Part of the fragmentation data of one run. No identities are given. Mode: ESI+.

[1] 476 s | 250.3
```
232.0 : 1.00
233.0 : 0.49
223.0 : 0.45
165.9 : 0.21
234.1 : 0.21
204.9 : 0.14
221.1 : 0.09
174.9 : 0.09
231.1 : 0.09
240.9 : 0.09
222.1 : 0.08
153.0 : 0.08
157.0 : 0.07
209.1 : 0.05
207.1 : 0.05
236.2 : 0.05
204.0 : 0.05
110.0 : 0.04
178.1 : 0.04
235.1 : 0.04
215.0 : 0.03
191.0 : 0.03
206.0 : 0.03
241.5 : 0.03
195.1 : 0.03
135.0 : 0.03
208.1 : 0.03
242.1 : 0.02
95.0 : 0.02
192.1 : 0.02
164.9 : 0.02
224.9 : 0.02
182.9 : 0.01
220.1 : 0.01
138.0 : 0.01
119.9 : 0.01
```

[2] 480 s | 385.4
```
367.1 : 1.00
339.0 : 0.34
324.4 : 0.32
366.2 : 0.29
368.2 : 0.27
340.0 : 0.25
377.0 : 0.24
295.2 : 0.23
356.9 : 0.20
272.1 : 0.15
287.1 : 0.14
317.0 : 0.13
325.4 : 0.13
313.0 : 0.13
341.0 : 0.12
342.2 : 0.12
376.2 : 0.11
375.7 : 0.10
375.2 : 0.10
369.1 : 0.09
348.9 : 0.08
273.0 : 0.08
362.1 : 0.07
252.1 : 0.07
249.1 : 0.07
323.2 : 0.06
363.9 : 0.04
358.6 : 0.04
288.3 : 0.04
356.0 : 0.03
362.7 : 0.03
328.1 : 0.03
336.5 : 0.03
363.2 : 0.02
227.2 : 0.02
354.4 : 0.02
```

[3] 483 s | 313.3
```
295.0 : 1.00
296.2 : 0.87
285.0 : 0.41
267.1 : 0.36
257.3 : 0.32
294.1 : 0.28
268.1 : 0.26
304.8 : 0.21
217.1 : 0.20
303.9 : 0.18
283.9 : 0.17
239.0 : 0.17
266.3 : 0.15
269.0 : 0.13
161.0 : 0.12
95.0 : 0.11
162.0 : 0.10
241.1 : 0.10
109.0 : 0.09
135.0 : 0.09
253.3 : 0.08
215.1 : 0.07
204.8 : 0.06
123.0 : 0.06
213.2 : 0.06
254.9 : 0.06
270.1 : 0.06
182.1 : 0.05
256.2 : 0.05
135.9 : 0.05
297.1 : 0.05
305.6 : 0.05
285.8 : 0.05
238.1 : 0.05
185.1 : 0.03
303.1 : 0.03
```

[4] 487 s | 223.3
```
206.9 : 1.00
208.9 : 0.56
204.9 : 0.41
208.0 : 0.20
162.9 : 0.14
210.0 : 0.10
211.0 : 0.09
164.9 : 0.09
206.0 : 0.08
177.0 : 0.07
195.1 : 0.07
193.0 : 0.06
179.0 : 0.05
204.1 : 0.05
194.1 : 0.04
167.0 : 0.03
160.9 : 0.02
149.0 : 0.02
180.0 : 0.02
187.1 : 0.02
135.0 : 0.02
94.9 : 0.02
125.0 : 0.02
181.1 : 0.02
164.0 : 0.02
153.0 : 0.01
151.0 : 0.01
178.0 : 0.01
139.0 : 0.01
```

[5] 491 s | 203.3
```
156.9 : 1.00
184.9 : 0.44
161.1 : 0.39
129.0 : 0.25
175.0 : 0.23
186.0 : 0.18
126.0 : 0.11
147.1 : 0.09
111.0 : 0.08
133.0 : 0.07
159.0 : 0.05
160.0 : 0.05
129.9 : 0.04
69.9 : 0.03
187.1 : 0.03
131.0 : 0.03
135.0 : 0.03
123.0 : 0.02
174.0 : 0.02
145.2 : 0.02
119.0 : 0.02
143.0 : 0.02
167.9 : 0.02
184.1 : 0.02
121.0 : 0.02
107.0 : 0.02
157.9 : 0.01
156.0 : 0.01
95.0 : 0.01
148.0 : 0.01
176.2 : 0.01
161.9 : 0.01
```

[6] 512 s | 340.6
```
325.0 : 1.00
322.2 : 0.56
323.2 : 0.38
295.1 : 0.16
304.2 : 0.16
312.8 : 0.07
331.9 : 0.07
202.1 : 0.07
285.2 : 0.06
294.1 : 0.05
326.0 : 0.05
305.1 : 0.05
273.0 : 0.04
324.1 : 0.04
296.3 : 0.04
330.6 : 0.04
297.1 : 0.04
317.0 : 0.03
299.0 : 0.03
281.2 : 0.03
311.2 : 0.03
332.6 : 0.03
298.2 : 0.03
132.0 : 0.02
211.1 : 0.02
321.3 : 0.02
240.2 : 0.02
201.1 : 0.02
312.1 : 0.02
227.0 : 0.02
241.2 : 0.02
269.1 : 0.02
331.2 : 0.02
317.7 : 0.02
229.2 : 0.02
212.1 : 0.02
```

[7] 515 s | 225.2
```
209.0 : 1.00
207.0 : 0.46
208.0 : 0.41
210.9 : 0.23
209.9 : 0.14
197.1 : 0.11
165.0 : 0.04
129.0 : 0.04
213.9 : 0.03
181.0 : 0.03
183.2 : 0.03
206.1 : 0.03
179.0 : 0.03
195.0 : 0.03
182.0 : 0.02
196.1 : 0.02
189.2 : 0.02
198.1 : 0.02
151.1 : 0.02
179.8 : 0.02
104.9 : 0.02
163.0 : 0.02
95.0 : 0.02
225.0 : 0.01
217.1 : 0.01
212.0 : 0.01
97.0 : 0.01
123.0 : 0.01
111.0 : 0.01
169.1 : 0.01
204.9 : 0.01
137.1 : 0.01
191.1 : 0.01
```

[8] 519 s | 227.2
```
209.0 : 1.00
208.0 : 0.35
210.0 : 0.24
211.0 : 0.23
171.0 : 0.15
199.1 : 0.08
158.9 : 0.07
180.9 : 0.06
191.1 : 0.06
193.1 : 0.05
125.0 : 0.04
185.0 : 0.03
200.0 : 0.03
156.0 : 0.02
97.0 : 0.02
198.0 : 0.02
175.1 : 0.02
153.0 : 0.02
165.0 : 0.02
169.1 : 0.02
95.0 : 0.02
183.1 : 0.02
184.0 : 0.02
212.0 : 0.02
135.0 : 0.01
182.0 : 0.01
129.0 : 0.01
116.0 : 0.01
155.0 : 0.01
143.0 : 0.01
172.0 : 0.01
157.1 : 0.01
213.0 : 0.01
80.9 : 0.01
```

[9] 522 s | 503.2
```
281.0 : 1.00
298.6 : 0.71
414.9 : 0.30
485.3 : 0.24
387.2 : 0.19
484.2 : 0.16
221.1 : 0.10
341.1 : 0.10
358.7 : 0.05
457.1 : 0.05
486.3 : 0.05
459.2 : 0.05
263.2 : 0.05
493.9 : 0.05
458.3 : 0.04
238.9 : 0.04
455.9 : 0.03
369.3 : 0.03
331.3 : 0.03
388.3 : 0.03
299.2 : 0.03
348.8 : 0.02
493.3 : 0.02
413.1 : 0.02
467.1 : 0.02
373.2 : 0.01
264.2 : 0.01
282.1 : 0.01
481.0 : 0.01
466.1 : 0.01
```

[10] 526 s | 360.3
```
341.3 : 1.00
342.3 : 0.51
271.1 : 0.24
343.1 : 0.21
288.9 : 0.17
213.2 : 0.15
269.0 : 0.10
315.2 : 0.10
287.0 : 0.09
324.9 : 0.07
350.1 : 0.06
331.1 : 0.05
268.5 : 0.05
270.0 : 0.04
317.1 : 0.04
245.0 : 0.04
288.0 : 0.03
333.1 : 0.03
323.1 : 0.03
319.1 : 0.03
351.0 : 0.02
324.0 : 0.02
314.1 : 0.02
```

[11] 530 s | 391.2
```
149.0 : 1.00
279.0 : 0.47
373.2 : 0.44
260.8 : 0.30
372.2 : 0.25
374.1 : 0.23
166.9 : 0.21
344.9 : 0.10
381.7 : 0.09
382.6 : 0.08
195.0 : 0.04
318.9 : 0.04
347.1 : 0.03
329.0 : 0.02
301.1 : 0.02
251.0 : 0.02
346.1 : 0.02
354.8 : 0.01
360.3 : 0.01
356.3 : 0.01
362.5 : 0.01
333.1 : 0.01
363.3 : 0.01
```

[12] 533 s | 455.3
```
437.1 : 1.00
215.1 : 0.61
436.2 : 0.50
438.3 : 0.25
445.5 : 0.16
409.2 : 0.13
419.1 : 0.12
229.1 : 0.12
427.2 : 0.11
315.2 : 0.11
410.0 : 0.11
185.0 : 0.09
213.0 : 0.07
199.2 : 0.05
383.1 : 0.05
411.4 : 0.04
211.1 : 0.04
247.2 : 0.04
440.6 : 0.04
420.1 : 0.03
446.3 : 0.03
393.3 : 0.03
447.2 : 0.03
329.2 : 0.02
267.1 : 0.02
309.3 : 0.01
366.2 : 0.01
387.1 : 0.01
337.1 : 0.01
```

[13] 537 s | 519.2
```
502.8 : 1.00
281.1 : 0.70
298.8 : 0.53
501.2 : 0.25
500.2 : 0.17
473.2 : 0.09
483.3 : 0.07
474.2 : 0.07
403.2 : 0.04
509.3 : 0.03
393.3 : 0.03
472.0 : 0.03
509.8 : 0.02
497.7 : 0.01
```

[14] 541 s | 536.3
```
518.7 : 1.00
281.1 : 0.32
519.2 : 0.30
502.9 : 0.29
298.8 : 0.19
520.1 : 0.18
517.2 : 0.17
504.1 : 0.11
491.1 : 0.06
489.1 : 0.02
509.0 : 0.01
512.8 : 0.01
499.8 : 0.01
```

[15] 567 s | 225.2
```
209.0 : 1.00
208.0 : 0.67
206.9 : 0.57
210.9 : 0.35
209.9 : 0.18
197.0 : 0.08
183.1 : 0.05
206.1 : 0.05
189.1 : 0.04
212.0 : 0.04
125.0 : 0.03
147.0 : 0.02
179.0 : 0.02
198.1 : 0.02
164.9 : 0.02
195.0 : 0.02
180.0 : 0.02
180.9 : 0.02
105.0 : 0.02
97.1 : 0.02
169.1 : 0.02
109.0 : 0.01
224.8 : 0.01
178.2 : 0.01
111.0 : 0.01
193.0 : 0.01
```

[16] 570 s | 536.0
```
518.8 : 1.00
502.9 : 0.26
281.1 : 0.24
298.8 : 0.17
517.4 : 0.12
490.7 : 0.03
489.2 : 0.02
499.3 : 0.02
489.9 : 0.02
```

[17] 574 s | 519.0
```
503.0 : 1.00
281.1 : 0.68
298.8 : 0.44
501.2 : 0.28
500.2 : 0.11
483.3 : 0.06
473.1 : 0.06
393.0 : 0.04
475.3 : 0.03
499.5 : 0.02
350.2 : 0.01
492.9 : 0.01
468.6 : 0.01
490.2 : 0.01
```

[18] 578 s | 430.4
```
341.0 : 1.00
358.6 : 0.71
311.3 : 0.44
342.0 : 0.30
359.7 : 0.22
343.0 : 0.20
360.7 : 0.13
312.4 : 0.09
411.2 : 0.07
412.2 : 0.05
413.2 : 0.05
385.2 : 0.02
420.8 : 0.01
310.4 : 0.01
317.1 : 0.01
```

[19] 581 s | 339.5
```
321.2 : 1.00
303.2 : 0.43
322.2 : 0.28
304.2 : 0.13
323.2 : 0.06
198.2 : 0.05
226.2 : 0.05
254.3 : 0.05
268.3 : 0.05
240.2 : 0.04
212.1 : 0.04
282.3 : 0.04
184.1 : 0.03
320.2 : 0.03
170.2 : 0.03
149.1 : 0.03
205.1 : 0.03
163.1 : 0.02
135.1 : 0.02
296.2 : 0.02
128.0 : 0.02
177.1 : 0.02
156.0 : 0.02
110.9 : 0.02
142.1 : 0.02
139.1 : 0.02
109.1 : 0.02
227.2 : 0.02
331.2 : 0.02
125.0 : 0.02
137.0 : 0.02
191.1 : 0.02
121.0 : 0.01
195.1 : 0.01
294.0 : 0.01
167.1 : 0.01
```

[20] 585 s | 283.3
```
265.1 : 1.00
266.1 : 0.81
267.0 : 0.73
264.1 : 0.17
247.2 : 0.15
268.1 : 0.15
177.1 : 0.10
134.0 : 0.09
254.9 : 0.06
135.1 : 0.05
269.0 : 0.05
211.1 : 0.05
133.1 : 0.05
237.0 : 0.04
239.0 : 0.04
95.0 : 0.04
240.1 : 0.03
254.1 : 0.03
248.1 : 0.03
111.0 : 0.03
149.1 : 0.03
195.0 : 0.02
223.3 : 0.02
273.2 : 0.02
227.0 : 0.02
275.2 : 0.01
210.0 : 0.01
225.1 : 0.01
```

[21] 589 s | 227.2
```
209.0 : 1.00
208.1 : 0.32
211.0 : 0.32
210.0 : 0.31
171.0 : 0.29
199.0 : 0.08
125.0 : 0.08
158.9 : 0.08
191.1 : 0.07
180.9 : 0.07
193.1 : 0.06
175.1 : 0.05
213.0 : 0.05
165.0 : 0.04
199.9 : 0.03
183.0 : 0.03
185.0 : 0.03
135.0 : 0.03
95.0 : 0.02
97.0 : 0.02
184.1 : 0.02
172.0 : 0.02
129.0 : 0.02
168.1 : 0.02
155.9 : 0.01
80.8 : 0.01
109.0 : 0.01
143.1 : 0.01
186.0 : 0.01
169.1 : 0.01
```

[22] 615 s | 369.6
```
281.1 : 1.00
324.4 : 0.80
298.7 : 0.59
351.1 : 0.47
327.1 : 0.39
352.3 : 0.34
325.3 : 0.24
282.1 : 0.21
323.3 : 0.17
149.0 : 0.11
328.0 : 0.11
299.8 : 0.10
147.0 : 0.08
243.2 : 0.08
350.3 : 0.06
261.2 : 0.05
301.3 : 0.05
135.1 : 0.04
233.2 : 0.04
257.3 : 0.03
259.2 : 0.03
189.1 : 0.03
347.3 : 0.02
309.3 : 0.02
332.9 : 0.02
131.0 : 0.02
285.4 : 0.01
271.2 : 0.01
341.0 : 0.01
203.2 : 0.01
```

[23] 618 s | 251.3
```
233.0 : 1.00
232.0 : 0.31
174.9 : 0.25
235.0 : 0.24
223.0 : 0.19
234.0 : 0.17
153.0 : 0.17
215.0 : 0.12
237.0 : 0.10
196.1 : 0.09
240.9 : 0.07
208.1 : 0.05
191.1 : 0.05
205.0 : 0.05
224.0 : 0.04
207.1 : 0.03
157.0 : 0.03
152.0 : 0.02
158.1 : 0.02
209.2 : 0.02
225.0 : 0.02
137.2 : 0.02
195.1 : 0.01
135.1 : 0.01
163.1 : 0.01
167.0 : 0.01
95.0 : 0.01
169.0 : 0.01
179.0 : 0.01
243.0 : 0.01
154.0 : 0.01
```

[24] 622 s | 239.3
```
221.0 : 1.00
222.1 : 0.32
133.0 : 0.19
183.0 : 0.15
223.2 : 0.14
109.0 : 0.11
220.2 : 0.07
194.9 : 0.06
203.1 : 0.06
95.1 : 0.05
97.0 : 0.05
88.9 : 0.05
177.0 : 0.04
211.1 : 0.04
82.9 : 0.04
197.1 : 0.04
151.0 : 0.03
158.1 : 0.03
193.1 : 0.03
80.8 : 0.03
196.1 : 0.03
136.9 : 0.03
212.0 : 0.02
139.0 : 0.02
163.0 : 0.01
146.1 : 0.01
123.0 : 0.01
239.1 : 0.01
179.0 : 0.01
223.9 : 0.01
```

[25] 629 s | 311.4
```
161.0 : 1.00
293.2 : 0.83
135.0 : 0.71
177.0 : 0.33
255.1 : 0.29
294.2 : 0.22
237.2 : 0.19
292.3 : 0.13
275.2 : 0.13
265.0 : 0.13
162.1 : 0.10
303.1 : 0.09
282.9 : 0.08
239.0 : 0.07
305.2 : 0.07
203.1 : 0.07
283.9 : 0.06
251.1 : 0.05
111.0 : 0.04
256.9 : 0.04
266.2 : 0.04
219.3 : 0.03
136.0 : 0.03
142.9 : 0.03
267.0 : 0.03
163.0 : 0.03
253.1 : 0.02
147.0 : 0.02
200.0 : 0.01
256.2 : 0.01
211.1 : 0.01
95.0 : 0.01
121.0 : 0.01
123.0 : 0.01
213.0 : 0.01
281.1 : 0.01
```

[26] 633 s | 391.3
```
148.9 : 1.00
279.0 : 0.55
373.1 : 0.45
260.7 : 0.35
374.1 : 0.19
166.9 : 0.19
372.1 : 0.18
251.1 : 0.07
347.2 : 0.06
346.1 : 0.05
345.1 : 0.04
355.0 : 0.03
360.3 : 0.02
333.2 : 0.02
381.6 : 0.01
363.4 : 0.01
319.0 : 0.01
```

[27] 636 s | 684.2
```
429.0 : 1.00
341.0 : 0.24
430.1 : 0.24
358.6 : 0.20
355.1 : 0.18
665.3 : 0.16
667.1 : 0.11
666.3 : 0.09
664.7 : 0.08
411.5 : 0.05
638.1 : 0.03
425.4 : 0.03
537.3 : 0.02
648.2 : 0.02
285.0 : 0.02
342.1 : 0.02
445.0 : 0.02
439.2 : 0.02
637.0 : 0.02
359.7 : 0.02
```

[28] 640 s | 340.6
```
324.9 : 1.00
322.2 : 0.42
323.2 : 0.22
304.3 : 0.17
326.1 : 0.08
295.2 : 0.06
313.0 : 0.05
285.3 : 0.05
305.3 : 0.03
296.2 : 0.02
299.2 : 0.02
324.0 : 0.02
317.2 : 0.02
267.1 : 0.02
213.2 : 0.02
185.0 : 0.01
219.2 : 0.01
111.0 : 0.01
```

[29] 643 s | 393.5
```
375.1 : 1.00
134.0 : 0.51
323.3 : 0.41
352.1 : 0.37
376.2 : 0.37
374.3 : 0.24
322.4 : 0.23
281.2 : 0.22
349.2 : 0.19
347.1 : 0.15
348.1 : 0.11
149.0 : 0.11
295.0 : 0.10
150.0 : 0.08
384.3 : 0.06
282.3 : 0.05
280.1 : 0.04
350.3 : 0.04
365.0 : 0.03
313.2 : 0.02
357.8 : 0.02
320.9 : 0.02
279.0 : 0.02
357.3 : 0.02
```

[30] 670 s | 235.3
```
179.0 : 1.00
217.0 : 0.94
207.1 : 0.19
166.0 : 0.18
191.0 : 0.14
218.1 : 0.13
180.0 : 0.11
162.1 : 0.10
175.1 : 0.08
110.0 : 0.07
189.0 : 0.06
177.1 : 0.05
123.0 : 0.04
135.0 : 0.04
206.1 : 0.03
163.1 : 0.03
95.0 : 0.03
109.0 : 0.03
190.1 : 0.02
199.1 : 0.02
161.1 : 0.02
133.1 : 0.02
192.0 : 0.02
121.2 : 0.02
173.0 : 0.02
167.1 : 0.01
193.1 : 0.01
208.0 : 0.01
```

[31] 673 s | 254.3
```
237.1 : 1.00
194.0 : 0.86
195.0 : 0.70
236.1 : 0.33
238.1 : 0.10
219.1 : 0.09
196.1 : 0.09
212.2 : 0.07
235.1 : 0.07
220.2 : 0.04
199.1 : 0.04
213.2 : 0.04
210.0 : 0.04
197.1 : 0.04
209.1 : 0.03
211.1 : 0.03
172.1 : 0.03
227.0 : 0.03
177.0 : 0.02
185.0 : 0.02
135.0 : 0.02
225.1 : 0.02
198.1 : 0.01
226.1 : 0.01
153.0 : 0.01
109.0 : 0.01
231.1 : 0.01
```

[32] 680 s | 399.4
```
381.1 : 1.00
255.0 : 0.54
299.2 : 0.46
311.3 : 0.30
380.3 : 0.29
353.2 : 0.27
382.3 : 0.25
273.1 : 0.24
227.1 : 0.21
309.3 : 0.14
296.4 : 0.14
128.9 : 0.12
199.0 : 0.07
363.3 : 0.04
287.1 : 0.03
283.3 : 0.02
285.3 : 0.01
383.0 : 0.01
286.4 : 0.01
200.1 : 0.01
```

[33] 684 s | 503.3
```
281.1 : 1.00
298.6 : 0.67
415.1 : 0.30
485.2 : 0.14
221.0 : 0.09
341.1 : 0.08
486.2 : 0.07
484.2 : 0.07
282.1 : 0.07
358.8 : 0.06
238.8 : 0.05
416.1 : 0.05
299.8 : 0.03
474.3 : 0.02
265.0 : 0.02
177.1 : 0.02
456.9 : 0.01
467.1 : 0.01
349.0 : 0.01
```

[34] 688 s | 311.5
```
160.9 : 1.00
293.1 : 0.78
134.9 : 0.68
177.0 : 0.38
294.1 : 0.24
255.1 : 0.23
275.3 : 0.14
237.2 : 0.09
265.1 : 0.09
162.0 : 0.08
239.0 : 0.08
303.2 : 0.06
283.0 : 0.06
267.1 : 0.04
135.9 : 0.04
284.0 : 0.03
251.0 : 0.03
149.0 : 0.03
203.0 : 0.03
227.0 : 0.03
305.1 : 0.03
219.2 : 0.02
163.1 : 0.01
178.2 : 0.01
252.2 : 0.01
96.9 : 0.01
199.2 : 0.01
256.2 : 0.01
239.9 : 0.01
295.0 : 0.01
121.0 : 0.01
```

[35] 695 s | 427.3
```
409.1 : 1.00
408.1 : 0.32
315.1 : 0.23
185.1 : 0.22
309.3 : 0.21
324.4 : 0.14
313.3 : 0.13
381.0 : 0.13
410.1 : 0.13
301.2 : 0.09
391.2 : 0.07
239.2 : 0.05
382.0 : 0.04
417.2 : 0.03
311.3 : 0.03
203.0 : 0.03
295.1 : 0.02
392.1 : 0.02
420.4 : 0.02
418.2 : 0.01
188.0 : 0.01
299.2 : 0.01
```

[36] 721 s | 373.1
```
356.0 : 1.00
357.0 : 0.74
355.1 : 0.12
283.3 : 0.04
354.2 : 0.03
187.1 : 0.02
284.3 : 0.01
260.1 : 0.01
255.3 : 0.01
```

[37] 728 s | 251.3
```
233.0 : 1.00
232.1 : 0.37
174.9 : 0.25
235.1 : 0.17
234.0 : 0.14
153.1 : 0.14
223.0 : 0.12
215.1 : 0.10
237.0 : 0.09
196.0 : 0.07
241.0 : 0.06
191.1 : 0.05
205.0 : 0.05
157.0 : 0.04
207.1 : 0.04
195.0 : 0.03
94.9 : 0.03
224.0 : 0.03
208.0 : 0.03
225.0 : 0.02
209.0 : 0.02
206.2 : 0.02
152.0 : 0.02
167.2 : 0.02
166.0 : 0.02
193.1 : 0.02
135.0 : 0.02
182.2 : 0.01
```

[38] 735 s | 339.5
```
321.2 : 1.00
303.2 : 0.42
322.3 : 0.26
304.4 : 0.10
254.2 : 0.06
323.2 : 0.04
268.3 : 0.04
240.3 : 0.04
212.2 : 0.04
149.1 : 0.04
184.1 : 0.04
226.1 : 0.04
198.3 : 0.03
163.1 : 0.03
170.0 : 0.03
135.0 : 0.02
191.2 : 0.02
128.0 : 0.02
156.1 : 0.02
142.2 : 0.02
282.2 : 0.02
111.0 : 0.02
123.0 : 0.02
177.1 : 0.02
293.1 : 0.02
153.0 : 0.02
331.1 : 0.02
227.2 : 0.02
205.2 : 0.02
151.1 : 0.01
265.2 : 0.01
137.0 : 0.01
109.0 : 0.01
283.3 : 0.01
125.0 : 0.01
267.0 : 0.01
```

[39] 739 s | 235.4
```
179.0 : 1.00
217.1 : 0.92
191.0 : 0.19
218.1 : 0.15
166.0 : 0.12
207.1 : 0.12
180.1 : 0.10
175.0 : 0.09
162.1 : 0.08
110.0 : 0.06
109.0 : 0.05
189.1 : 0.05
208.1 : 0.05
206.0 : 0.04
173.0 : 0.04
190.0 : 0.03
163.1 : 0.03
147.0 : 0.03
199.1 : 0.03
165.1 : 0.02
177.1 : 0.02
161.0 : 0.02
220.1 : 0.02
193.2 : 0.02
192.0 : 0.02
167.1 : 0.02
151.0 : 0.01
149.1 : 0.01
123.0 : 0.01
135.1 : 0.01
120.9 : 0.01
```

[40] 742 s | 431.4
```
311.2 : 1.00
342.0 : 0.71
359.7 : 0.60
343.0 : 0.56
360.8 : 0.40
341.0 : 0.31
358.7 : 0.30
312.4 : 0.21
413.1 : 0.16
344.0 : 0.11
361.8 : 0.08
412.2 : 0.05
414.2 : 0.05
385.2 : 0.04
415.2 : 0.04
386.2 : 0.03
395.0 : 0.02
```

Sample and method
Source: Penicillium commune
Acquired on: LTQ FT
Sample: method: flow-probe liquid microjunction sampling, LTQ FT, MS1; material: microbial culture
Data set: 40 Microbial Strains Worldwide Real-Time Metabolomics Using Flow-Probe Raw Thermo Files
Repository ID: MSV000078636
